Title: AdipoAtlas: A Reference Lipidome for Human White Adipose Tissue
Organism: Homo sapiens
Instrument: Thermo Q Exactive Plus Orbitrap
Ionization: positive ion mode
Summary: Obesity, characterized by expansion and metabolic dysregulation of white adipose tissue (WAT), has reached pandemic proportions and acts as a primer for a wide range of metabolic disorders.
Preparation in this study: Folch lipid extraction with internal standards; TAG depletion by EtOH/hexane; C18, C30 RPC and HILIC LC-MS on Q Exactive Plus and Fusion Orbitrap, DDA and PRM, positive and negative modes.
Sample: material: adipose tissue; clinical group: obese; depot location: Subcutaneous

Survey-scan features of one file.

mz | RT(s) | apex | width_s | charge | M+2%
158.027 | 905 | 2.7e7 | 26 | 1 | -
141.000 | 905 | 8.0e6 | 16 | - | -
214.095 | 905 | 2.0e6 | 6 | - | -
118.087 | 905 | 2.4e6 | 3 | - | -
212.074 | 905 | 2.0e6 | 9 | - | -
159.011 | 906 | 2.2e6 | 65 | - | -
100.076 | 908 | 4.3e6 | 5 | - | -
743.616 | 908 | 6.9e6 | 21 | - | -
103.956 | 908 | 2.9e6 | 6 | - | -
738.660 | 909 | 8.2e6 | 21 | 1 | 14
759.590 | 909 | 5.0e6 | 21 | 1 | -
144.982 | 910 | 1.1e7 | 26 | - | -
226.952 | 910 | 3.1e6 | 25 | - | -
100.076 | 911 | 4.2e6 | 4 | - | -
118.087 | 912 | 2.2e6 | 5 | - | -
149.023 | 913 | 2.5e6 | 9 | - | -
100.076 | 915 | 4.4e6 | 3 | - | -
103.956 | 915 | 2.5e6 | 6 | - | -
212.074 | 917 | 2.2e6 | 64 | - | -
214.085 | 917 | 2.4e6 | 23 | - | -
100.076 | 918 | 4.5e6 | 8 | - | -
158.027 | 919 | 2.6e7 | 13 | - | -
214.095 | 919 | 2.5e6 | 16 | - | -
141.000 | 921 | 7.9e6 | 4 | - | -
103.956 | 921 | 2.7e6 | 12 | - | -
146.980 | 923 | 4.8e6 | 5 | - | -
118.087 | 923 | 2.5e6 | 18 | - | -
214.084 | 924 | 2.2e6 | 7 | - | -
149.023 | 924 | 2.7e6 | 7 | - | -
146.980 | 925 | 4.5e6 | 3 | - | -
100.076 | 926 | 4.4e6 | 6 | - | -
141.000 | 926 | 7.9e6 | 7 | - | -
103.132 | 928 | 1.1e7 | 4 | - | -
103.132 | 929 | 1.1e7 | 3 | 1 | -
785.605 | 929 | 6.4e6 | 30 | - | -
764.676 | 929 | 1.1e7 | 32 | - | -
770.635 | 929 | 4.6e6 | 31 | 1 | 6
100.076 | 929 | 4.4e6 | 4 | - | -
149.023 | 929 | 2.7e6 | 5 | - | -
103.956 | 929 | 2.6e6 | 3 | - | -
214.084 | 929 | 2.1e6 | 8 | - | -
765.679 | 931 | 5.3e6 | 32 | - | -
769.631 | 932 | 8.5e6 | 30 | - | -
786.609 | 932 | 3.3e6 | 32 | - | -
146.980 | 933 | 4.9e6 | 8 | - | -
100.076 | 933 | 4.3e6 | 2 | - | -
149.023 | 933 | 2.6e6 | 3 | - | -
125.986 | 935 | 2.0e6 | 105 | - | -
118.087 | 937 | 2.5e6 | 20 | - | -
215.089 | 937 | 2.3e6 | 24 | - | -
103.956 | 938 | 2.5e6 | 4 | 1 | -
214.095 | 938 | 2.1e6 | 18 | - | -
214.084 | 938 | 1.9e6 | 14 | - | -
100.076 | 939 | 4.4e6 | 9 | - | -
158.027 | 939 | 2.6e7 | 5 | - | -
141.000 | 940 | 8.0e6 | 7 | - | -
103.956 | 940 | 2.7e6 | 11 | 1 | -
149.023 | 940 | 2.7e6 | 3 | - | -
214.096 | 940 | 2.0e6 | 4 | - | -
214.085 | 942 | 2.5e6 | 6 | - | -
158.027 | 943 | 2.4e7 | 3 | - | -
796.650 | 943 | 4.5e6 | 23 | - | -
149.023 | 943 | 2.6e6 | 4 | - | -
790.692 | 944 | 1.1e7 | 22 | - | -
811.621 | 944 | 6.3e6 | 25 | - | -
146.980 | 944 | 4.9e6 | 30 | - | -
144.982 | 944 | 1.1e7 | 3 | - | -
795.647 | 946 | 8.6e6 | 24 | - | -
791.695 | 946 | 5.8e6 | 22 | - | -
812.624 | 946 | 3.7e6 | 19 | 1 | -
158.027 | 947 | 2.5e7 | 3 | 1 | -
214.095 | 947 | 2.0e6 | 12 | - | -
226.951 | 947 | 3.1e6 | 10 | - | -
103.132 | 948 | 1.0e7 | 3 | - | -
141.000 | 950 | 7.7e6 | 6 | - | -
100.076 | 951 | 4.5e6 | 6 | - | -
103.956 | 952 | 2.5e6 | 5 | - | -
144.982 | 953 | 1.1e7 | 18 | - | -
100.076 | 953 | 4.4e6 | 6 | - | -
149.023 | 953 | 2.6e6 | 5 | - | -
226.952 | 954 | 2.9e6 | 6 | - | -
103.132 | 955 | 1.1e7 | 5 | - | -
141.000 | 955 | 7.7e6 | 3 | - | -
214.084 | 956 | 2.2e6 | 15 | - | -
895.736 | 957 | 2.3e6 | 14 | 1 | -
890.781 | 958 | 2.0e6 | 15 | 1 | 18
103.956 | 959 | 2.7e6 | 6 | - | -
118.087 | 959 | 2.4e6 | 8 | - | -
103.132 | 960 | 1.1e7 | 3 | - | -
226.952 | 961 | 3.0e6 | 22 | - | -
100.076 | 961 | 4.5e6 | 5 | - | -
149.023 | 961 | 2.6e6 | 4 | - | -
214.095 | 963 | 2.2e6 | 19 | - | -
141.000 | 966 | 8.0e6 | 13 | - | -
149.023 | 966 | 2.5e6 | 5 | - | -
159.011 | 968 | 2.0e6 | 49 | - | -
103.956 | 969 | 2.7e6 | 7 | - | -
118.087 | 969 | 2.4e6 | 7 | - | -
149.023 | 971 | 2.4e6 | 4 | - | -
118.087 | 971 | 2.1e6 | 2 | - | -
103.956 | 972 | 2.4e6 | 3 | - | -
141.000 | 973 | 7.8e6 | 3 | - | -
158.027 | 973 | 2.5e7 | 4 | 1 | 5
146.980 | 973 | 4.7e6 | 5 | - | -
100.076 | 973 | 4.3e6 | 9 | - | -
149.023 | 973 | 2.5e6 | 12 | - | -
214.085 | 974 | 2.6e6 | 31 | - | -
103.956 | 974 | 2.4e6 | 2 | - | -
215.089 | 975 | 2.4e6 | 34 | - | -
141.000 | 975 | 7.8e6 | 3 | - | -
103.956 | 977 | 2.7e6 | 3 | - | -
141.000 | 978 | 7.7e6 | 5 | - | -
214.095 | 978 | 2.1e6 | 8 | 1 | -
100.076 | 980 | 4.3e6 | 11 | - | -
103.956 | 980 | 2.5e6 | 4 | - | -
118.087 | 980 | 2.3e6 | 8 | - | -
821.663 | 981 | 9.4e6 | 36 | 1 | 18
816.707 | 981 | 1.3e7 | 35 | 1 | 18
144.982 | 981 | 1.0e7 | 15 | - | -
837.637 | 982 | 7.3e6 | 36 | 1 | 19
226.951 | 982 | 2.8e6 | 6 | - | -
214.085 | 983 | 2.1e6 | 9 | - | -
158.027 | 983 | 2.6e7 | 11 | - | -
141.000 | 983 | 8.0e6 | 4 | - | -
214.084 | 985 | 2.0e6 | 11 | - | -
103.956 | 987 | 2.8e6 | 5 | - | -
146.980 | 987 | 4.9e6 | 10 | - | -
149.023 | 987 | 2.6e6 | 5 | - | -
198.185 | 988 | 1.6e7 | 132 | - | -
149.023 | 990 | 2.6e6 | 4 | - | -
100.076 | 992 | 4.4e6 | 7 | - | -
103.132 | 992 | 1.1e7 | 3 | - | -
214.085 | 992 | 2.2e6 | 7 | - | -
103.956 | 993 | 2.5e6 | 8 | - | -
118.087 | 993 | 2.3e6 | 19 | - | -
158.027 | 994 | 2.6e7 | 11 | - | -
226.951 | 994 | 2.9e6 | 12 | - | -
141.000 | 994 | 8.5e6 | 12 | - | -
149.023 | 995 | 2.8e6 | 3 | - | -
159.011 | 997 | 2.3e6 | 4 | - | -
158.027 | 997 | 2.1e7 | 2 | - | -
149.023 | 998 | 2.7e6 | 2 | - | -
215.089 | 999 | 2.5e6 | 25 | - | -
212.074 | 999 | 2.2e6 | 57 | - | -
103.956 | 1000 | 2.6e6 | 9 | - | -
118.087 | 1000 | 2.3e6 | 21 | - | -
845.663 | 1000 | 2.1e6 | 13 | 1 | -
144.982 | 1001 | 1.0e7 | 9 | - | -
146.980 | 1001 | 5.0e6 | 7 | - | -
159.011 | 1001 | 2.1e6 | 16 | - | -
840.707 | 1003 | 2.5e6 | 12 | - | -
100.076 | 1004 | 4.5e6 | 10 | - | -
103.132 | 1006 | 1.1e7 | 3 | - | -
158.027 | 1006 | 2.6e7 | 4 | - | -
141.000 | 1006 | 7.9e6 | 3 | - | -
146.980 | 1006 | 4.7e6 | 11 | - | -
214.095 | 1007 | 2.1e6 | 19 | - | -
226.951 | 1007 | 2.8e6 | 7 | - | -
214.085 | 1008 | 2.6e6 | 16 | - | -
863.652 | 1008 | 5.9e6 | 25 | 1 | 18
842.723 | 1009 | 1.0e7 | 28 | 1 | 18
847.678 | 1009 | 7.5e6 | 26 | 1 | 19
149.023 | 1009 | 2.8e6 | 11 | - | -
214.085 | 1010 | 2.1e6 | 12 | - | -
158.027 | 1011 | 2.7e7 | 4 | - | -
103.132 | 1011 | 1.0e7 | 3 | - | -
103.956 | 1011 | 2.6e6 | 6 | - | -
158.027 | 1013 | 2.6e7 | 2 | - | -
672.596 | 1013 | 5.3e6 | 12 | 1 | 12
677.551 | 1013 | 4.7e6 | 10 | 1 | 8
226.951 | 1014 | 2.8e6 | 3 | - | -
100.076 | 1015 | 4.2e6 | 5 | - | -
889.668 | 1018 | 3.8e6 | 16 | 1 | -
873.694 | 1019 | 5.2e6 | 19 | - | -
874.697 | 1021 | 3.5e6 | 17 | 1 | 8
141.000 | 1021 | 8.7e6 | 8 | - | -
149.023 | 1021 | 2.7e6 | 30 | - | -
214.084 | 1022 | 2.4e6 | 12 | - | -
118.087 | 1022 | 2.1e6 | 4 | - | -
761.605 | 1023 | 4.7e6 | 10 | 1 | 11
740.676 | 1023 | 2.2e7 | 14 | 1 | 12
745.631 | 1023 | 8.1e6 | 11 | 1 | 14
226.951 | 1024 | 2.6e6 | 67 | - | -
215.089 | 1024 | 2.5e6 | 30 | - | -
158.027 | 1025 | 2.5e7 | 5 | - | -
141.000 | 1025 | 7.8e6 | 4 | - | -
146.980 | 1025 | 4.8e6 | 4 | - | -
103.956 | 1025 | 2.5e6 | 6 | - | -
141.000 | 1027 | 7.7e6 | 3 | - | -
214.084 | 1028 | 2.4e6 | 14 | - | -
118.087 | 1028 | 2.1e6 | 33 | - | -
103.956 | 1029 | 2.3e6 | 7 | - | -
771.647 | 1030 | 1.7e7 | 18 | 1 | -
787.621 | 1030 | 9.5e6 | 17 | 1 | 13
892.738 | 1030 | 2.3e6 | 19 | - | -
144.982 | 1032 | 9.2e6 | 16 | - | -
141.000 | 1032 | 7.6e6 | 4 | - | -
146.980 | 1032 | 4.6e6 | 5 | - | -
773.653 | 1032 | 2.5e6 | 17 | - | -
158.027 | 1032 | 2.7e7 | 3 | - | -
766.691 | 1033 | 6.5e7 | 18 | - | -
768.698 | 1033 | 9.0e6 | 18 | 1 | 5
817.710 | 1033 | 2.0e6 | 18 | 1 | -
141.000 | 1034 | 7.6e6 | 3 | - | -
103.132 | 1034 | 1.1e7 | 16 | - | -
767.695 | 1035 | 3.3e7 | 19 | - | -
100.076 | 1036 | 4.5e6 | 13 | - | -
159.011 | 1037 | 2.1e6 | 9 | - | -
212.074 | 1037 | 2.2e6 | 262 | - | -
103.956 | 1038 | 2.4e6 | 5 | - | -
158.027 | 1040 | 2.4e7 | 4 | - | -
141.000 | 1040 | 7.5e6 | 7 | - | -
146.980 | 1041 | 4.5e6 | 12 | - | -
158.027 | 1042 | 2.3e7 | 5 | - | -
918.754 | 1043 | 2.1e6 | 29 | - | -
214.084 | 1043 | 2.4e6 | 17 | - | -
141.000 | 1047 | 7.6e6 | 8 | - | -
158.027 | 1048 | 2.4e7 | 3 | 1 | 5
103.956 | 1048 | 2.3e6 | 5 | - | -
149.023 | 1051 | 2.5e6 | 12 | - | -
214.095 | 1051 | 2.0e6 | 11 | - | -
146.980 | 1051 | 4.1e6 | 4 | - | -
214.084 | 1052 | 2.3e6 | 13 | - | -
158.027 | 1053 | 2.4e7 | 9 | - | -
100.076 | 1054 | 4.5e6 | 7 | - | -
144.982 | 1056 | 9.1e6 | 67 | - | -
141.000 | 1057 | 7.3e6 | 5 | - | -
214.084 | 1057 | 2.2e6 | 13 | - | -
797.662 | 1057 | 1.9e7 | 30 | 1 | 15
103.956 | 1057 | 2.3e6 | 10 | - | -
813.636 | 1060 | 8.5e6 | 31 | 1 | -
146.980 | 1060 | 3.6e6 | 3 | - | -
215.089 | 1060 | 2.4e6 | 19 | - | -
792.707 | 1061 | 1.0e8 | 32 | 1 | 16
795.717 | 1062 | 3.3e6 | 18 | - | -
158.027 | 1063 | 2.4e7 | 6 | 1 | 5
141.000 | 1063 | 7.3e6 | 5 | - | -
214.085 | 1063 | 2.2e6 | 12 | - | -
868.738 | 1064 | 1.5e7 | 33 | 1 | 19
846.754 | 1067 | 2.6e6 | 10 | 1 | 20
823.678 | 1067 | 2.7e7 | 23 | 1 | 15
839.652 | 1067 | 1.2e7 | 22 | 1 | 14
158.027 | 1068 | 2.5e7 | 5 | - | -
141.000 | 1068 | 7.1e6 | 4 | - | -
141.000 | 1071 | 7.7e6 | 6 | - | -
214.095 | 1071 | 1.9e6 | 15 | - | -
158.027 | 1072 | 2.6e7 | 15 | - | -
146.980 | 1072 | 3.5e6 | 8 | - | -
214.085 | 1072 | 2.1e6 | 4 | - | -
214.084 | 1073 | 2.4e6 | 9 | - | -
215.089 | 1074 | 2.3e6 | 10 | - | -
896.760 | 1075 | 3.2e6 | 52 | - | -
900.713 | 1075 | 2.2e6 | 58 | - | -
141.000 | 1076 | 7.1e6 | 3 | - | -
146.980 | 1076 | 3.8e6 | 8 | - | -
856.738 | 1076 | 2.3e6 | 19 | - | -
100.076 | 1077 | 4.4e6 | 11 | - | -
843.726 | 1077 | 2.8e6 | 12 | - | -
214.084 | 1077 | 2.2e6 | 8 | - | -
118.087 | 1079 | 2.0e6 | 27 | - | -
149.023 | 1080 | 2.4e6 | 24 | - | -
918.754 | 1082 | 3.0e6 | 17 | 1 | -
215.089 | 1082 | 2.4e6 | 9 | 1 | -
103.956 | 1083 | 2.2e6 | 12 | - | -
214.084 | 1083 | 2.2e6 | 7 | - | -
100.076 | 1084 | 4.2e6 | 2 | - | -
873.694 | 1085 | 3.0e6 | 16 | 1 | -
146.980 | 1087 | 3.8e6 | 5 | - | -
149.023 | 1087 | 2.3e6 | 5 | - | -
158.027 | 1088 | 2.5e7 | 10 | - | -
141.000 | 1088 | 7.7e6 | 3 | - | -
754.692 | 1089 | 2.3e6 | 16 | - | -
214.084 | 1089 | 2.1e6 | 13 | - | -
141.000 | 1090 | 7.7e6 | 3 | - | -
149.023 | 1091 | 2.2e6 | 5 | - | -
125.986 | 1091 | 2.1e6 | 30 | - | -
226.951 | 1092 | 2.1e6 | 68 | - | -
118.087 | 1092 | 1.9e6 | 44 | - | -
100.076 | 1094 | 4.2e6 | 4 | - | -
849.694 | 1095 | 2.0e7 | 44 | 1 | -
865.668 | 1095 | 9.6e6 | 41 | 1 | -
141.000 | 1095 | 8.3e6 | 7 | - | -
103.956 | 1095 | 2.4e6 | 11 | - | -
780.707 | 1096 | 9.4e6 | 18 | - | -
100.076 | 1096 | 4.5e6 | 8 | - | -
851.700 | 1096 | 3.7e6 | 43 | - | -
781.711 | 1098 | 4.9e6 | 18 | - | -
149.023 | 1099 | 2.5e6 | 9 | - | -
141.000 | 1101 | 8.1e6 | 4 | - | -
214.084 | 1101 | 1.9e6 | 10 | - | -
216.096 | 1101 | 2.0e6 | 1145 | - | -
214.095 | 1103 | 2.2e6 | 19 | - | -
103.956 | 1104 | 2.1e6 | 18 | - | -
807.726 | 1106 | 7.1e6 | 34 | 1 | -
141.000 | 1106 | 7.5e6 | 3 | - | -
158.027 | 1108 | 2.5e7 | 19 | - | -
141.000 | 1108 | 8.4e6 | 2 | - | -
100.076 | 1109 | 4.5e6 | 4 | - | -
159.011 | 1109 | 2.0e6 | 49 | - | -
141.000 | 1110 | 6.8e6 | 2 | - | -
806.723 | 1111 | 1.2e7 | 34 | - | -
141.000 | 1111 | 7.3e6 | 2 | - | -
215.089 | 1111 | 2.5e6 | 61 | - | -
894.754 | 1113 | 2.1e7 | 15 | - | -
214.084 | 1113 | 1.9e6 | 12 | - | -
102.129 | 1114 | 2.3e6 | 2 | 1 | -
895.757 | 1115 | 1.3e7 | 15 | - | -
141.000 | 1117 | 7.5e6 | 7 | - | -
920.770 | 1119 | 1.9e7 | 21 | 1 | 23
100.076 | 1119 | 4.3e6 | 7 | - | -
149.023 | 1119 | 2.5e6 | 18 | - | -
214.085 | 1119 | 2.1e6 | 15 | - | -
926.728 | 1120 | 2.5e6 | 17 | 1 | 9
146.980 | 1121 | 4.1e6 | 25 | - | -
925.725 | 1121 | 3.6e6 | 20 | - | -
141.000 | 1123 | 7.4e6 | 6 | - | -
214.095 | 1123 | 2.2e6 | 9 | 1 | -
214.085 | 1123 | 2.1e6 | 4 | - | -
103.956 | 1123 | 2.3e6 | 9 | - | -
100.076 | 1124 | 4.2e6 | 5 | - | -
198.185 | 1125 | 1.4e7 | 44 | - | -
158.027 | 1126 | 2.5e7 | 11 | - | -
100.076 | 1127 | 4.3e6 | 8 | - | -
873.694 | 1129 | 2.3e6 | 13 | - | -
214.084 | 1129 | 2.2e6 | 5 | - | -
868.738 | 1130 | 1.2e7 | 13 | 1 | -
141.000 | 1131 | 7.9e6 | 7 | - | -
144.982 | 1131 | 8.3e6 | 35 | - | -
214.084 | 1132 | 2.5e6 | 4 | - | -
832.738 | 1132 | 1.9e7 | 21 | 1 | -
146.980 | 1132 | 3.8e6 | 21 | - | -
837.694 | 1132 | 3.2e6 | 15 | - | -
149.023 | 1133 | 2.2e6 | 15 | - | -
834.745 | 1135 | 3.1e6 | 20 | - | -
158.027 | 1136 | 2.6e7 | 3 | - | -
899.709 | 1136 | 3.5e6 | 19 | 1 | -
944.769 | 1136 | 2.2e6 | 11 | 1 | -
103.956 | 1136 | 2.0e6 | 5 | - | -
158.027 | 1139 | 2.5e7 | 9 | 1 | -
141.000 | 1139 | 8.0e6 | 7 | - | -
214.084 | 1139 | 2.2e6 | 12 | - | -
875.709 | 1140 | 2.0e7 | 20 | 1 | 19
892.687 | 1140 | 5.3e6 | 49 | 1 | -
100.076 | 1140 | 4.0e6 | 11 | - | -
891.683 | 1142 | 8.3e6 | 51 | - | -
214.084 | 1146 | 2.0e6 | 8 | - | -
899.779 | 1146 | 6.2e6 | 16 | - | -
100.076 | 1146 | 4.5e6 | 6 | - | -
903.731 | 1146 | 3.2e6 | 15 | - | -
898.776 | 1148 | 2.8e7 | 18 | - | -
901.725 | 1148 | 1.6e7 | 16 | 1 | -
146.980 | 1149 | 3.4e6 | 5 | - | -
214.095 | 1149 | 2.2e6 | 20 | - | -
158.027 | 1149 | 2.5e7 | 6 | 1 | -
141.000 | 1149 | 7.6e6 | 15 | - | -
215.089 | 1149 | 2.2e6 | 5 | - | -
917.699 | 1150 | 6.6e6 | 16 | 1 | -
214.084 | 1150 | 2.0e6 | 12 | - | -
100.076 | 1151 | 4.3e6 | 9 | - | -
214.085 | 1151 | 2.2e6 | 4 | - | -
215.089 | 1152 | 2.3e6 | 6 | - | -
146.980 | 1153 | 3.4e6 | 6 | - | -
103.956 | 1153 | 2.0e6 | 18 | - | -
773.662 | 1154 | 5.7e6 | 10 | 1 | -
768.707 | 1156 | 8.2e7 | 13 | 1 | 14
789.637 | 1156 | 2.0e6 | 9 | - | -
700.627 | 1156 | 1.8e7 | 12 | 1 | 11
683.600 | 1156 | 3.7e6 | 11 | - | -
705.582 | 1156 | 2.0e6 | 10 | - | -
158.027 | 1157 | 2.2e7 | 5 | - | -
103.132 | 1157 | 8.2e6 | 3 | - | -
198.185 | 1158 | 1.2e7 | 6 | - | -
158.027 | 1159 | 2.2e7 | 6 | - | -
801.685 | 1159 | 3.0e6 | 13 | - | -
215.089 | 1159 | 2.0e6 | 6 | - | -
799.678 | 1159 | 1.7e7 | 13 | - | -
849.694 | 1159 | 2.4e6 | 11 | - | -
144.982 | 1160 | 6.4e6 | 14 | - | -
844.738 | 1161 | 3.1e7 | 12 | 1 | -
858.754 | 1161 | 1.7e7 | 32 | 1 | 20
815.652 | 1161 | 6.5e6 | 13 | 1 | 18
103.131 | 1161 | 6.4e6 | 2 | - | -
495.441 | 1161 | 2.2e6 | 14 | - | -
800.681 | 1162 | 1.0e7 | 12 | - | -
798.735 | 1162 | 2.3e6 | 10 | 1 | -
141.000 | 1162 | 6.2e6 | 3 | - | -
198.185 | 1163 | 1.2e7 | 6 | - | -
100.076 | 1163 | 4.3e6 | 2 | - | -
797.732 | 1163 | 1.4e7 | 14 | - | -
100.076 | 1164 | 3.8e6 | 5 | - | -
146.980 | 1164 | 3.1e6 | 20 | - | -
214.084 | 1165 | 2.2e6 | 21 | - | -
920.769 | 1166 | 3.1e7 | 16 | 1 | -
125.986 | 1166 | 1.9e6 | 40 | - | -
521.456 | 1167 | 3.2e6 | 22 | 1 | -
946.785 | 1169 | 1.3e7 | 23 | 1 | 27
141.000 | 1169 | 6.1e6 | 3 | - | -
102.128 | 1170 | 7.9e7 | 3 | - | -
100.076 | 1170 | 4.0e6 | 4 | - | -
102.128 | 1171 | 8.1e7 | 2 | 1 | -
